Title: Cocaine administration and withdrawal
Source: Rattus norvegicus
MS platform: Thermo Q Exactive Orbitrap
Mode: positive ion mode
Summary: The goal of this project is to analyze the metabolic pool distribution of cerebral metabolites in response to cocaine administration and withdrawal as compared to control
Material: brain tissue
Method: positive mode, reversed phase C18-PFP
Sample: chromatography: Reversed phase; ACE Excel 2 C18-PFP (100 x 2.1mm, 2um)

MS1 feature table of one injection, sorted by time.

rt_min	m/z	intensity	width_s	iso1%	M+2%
4.17	995.7	8.7e4	4	-	-
4.17	918.7	7.2e4	3	-	-
4.17	884.3	3.1e4	3	-	-
4.17	951.6	2.9e4	4	-	-
4.17	805.9	1.0e5	3	36	-
4.17	687.5	9.4e4	2	23	-
4.17	224.1	5.6e4	4	-	-
4.17	466.2	5.6e4	2	44	-
4.17	453.2	5.1e4	2	-	-
4.17	825.7	4.4e4	2	-	-
4.17	458.8	4.1e4	3	-	-
4.17	821.0	3.6e4	3	-	-
4.17	827.5	3.1e4	4	-	-
4.17	459.7	3.1e4	4	44	-
4.17	823.8	2.8e4	4	-	-
4.18	824.2	5.1e4	4	80	-
4.18	947.0	4.4e4	5	-	-
4.18	851.8	4.1e4	2	33	-
4.18	821.9	3.9e4	2	62	-
4.18	268.9	3.7e4	17	-	-
4.18	955.3	3.3e4	4	-	-
4.18	884.7	3.3e4	3	-	-
4.18	968.6	3.3e4	5	-	-
4.18	678.9	3.1e4	2	-	-
4.18	945.4	3.1e4	4	-	-
4.18	447.4	2.7e4	4	33	-
4.18	807.4	2.7e4	6	-	-
4.19	928.0	1.1e5	3	71	14
4.19	294.3	5.1e4	3	-	-
4.19	951.2	3.6e4	4	-	-
4.19	886.1	3.2e4	5	-	-
4.19	724.8	3.1e4	3	-	-
4.19	882.0	3.0e4	6	-	-
4.19	960.6	3.0e4	4	-	-
4.19	814.5	2.7e4	4	-	-
4.19	864.4	8.9e4	3	74	-
4.19	938.2	6.4e4	3	-	-
4.19	953.6	4.8e4	1	47	-
4.19	949.7	4.5e4	5	88	-
4.19	285.2	4.4e4	3	-	-
4.19	287.2	4.4e4	3	-	-
4.19	952.3	4.0e4	3	-	-
4.19	300.3	3.5e4	8	-	-
4.19	800.3	3.3e4	1	-	-
4.19	887.0	3.2e4	2	-	-
4.19	879.2	3.0e4	9	-	-
4.19	959.5	2.8e4	4	-	-
4.20	709.5	9.9e4	3	-	-
4.20	286.2	8.3e4	3	-	-
4.20	473.4	7.1e4	2	40	23
4.20	882.6	5.2e4	4	-	-
4.20	937.6	5.2e4	3	-	-
4.20	902.4	4.8e4	4	-	-
4.20	462.1	4.7e4	3	41	-
4.20	885.5	4.7e4	7	-	-
4.20	941.5	2.8e4	3	-	-
4.20	964.8	2.8e4	4	-	-
4.21	922.5	2.7e4	4	-	-
4.22	999.6	9.6e4	3	-	-
4.22	330.0	4.8e4	4	-	-
4.22	219.1	2.7e4	36	-	-
4.22	488.1	7.3e4	1	-	-
4.22	482.5	7.1e4	2	25	17
4.22	476.6	6.1e4	3	23	-
4.22	495.4	5.9e4	2	48	-
4.22	732.1	4.7e4	3	-	-
4.22	731.3	4.4e4	3	-	-
4.22	143.2	3.6e4	61	-	-
4.22	391.0	3.2e4	3	-	-
4.23	488.9	4.5e4	3	-	-
4.23	927.3	3.4e4	4	-	-
4.23	913.7	2.9e4	3	-	-
4.25	914.2	5.3e4	5	-	-
4.25	504.2	4.4e4	3	-	-
4.25	510.0	4.4e4	2	53	-
4.25	917.1	1.0e5	3	-	-
4.25	491.3	5.6e4	2	-	-
4.25	502.7	5.5e4	2	-	-
4.25	497.0	5.4e4	1	-	-
4.25	753.6	5.1e4	3	39	-
4.27	506.2	5.9e4	3	-	-
4.27	984.0	1.1e5	4	-	-
4.27	987.2	1.0e5	3	-	-
4.27	517.4	7.6e4	2	33	-
4.27	995.6	6.3e4	2	69	-
4.27	524.8	5.9e4	2	-	-
4.27	991.8	5.6e4	2	-	-
4.27	511.8	5.2e4	3	-	-
4.27	775.5	4.4e4	3	-	-
4.27	971.2	3.2e4	4	-	-
4.27	776.1	3.0e4	3	-	-
4.27	240.1	2.9e4	5	-	-
4.28	307.2	7.0e4	2	-	-
4.28	981.8	7.0e4	2	46	-
4.28	984.3	6.3e4	4	-	-
4.28	323.9	4.7e4	2	-	-
4.28	994.7	4.0e4	4	-	-
4.28	329.3	3.4e4	7	-	-
4.28	851.5	3.0e4	3	-	-
4.28	998.9	2.9e4	3	-	-
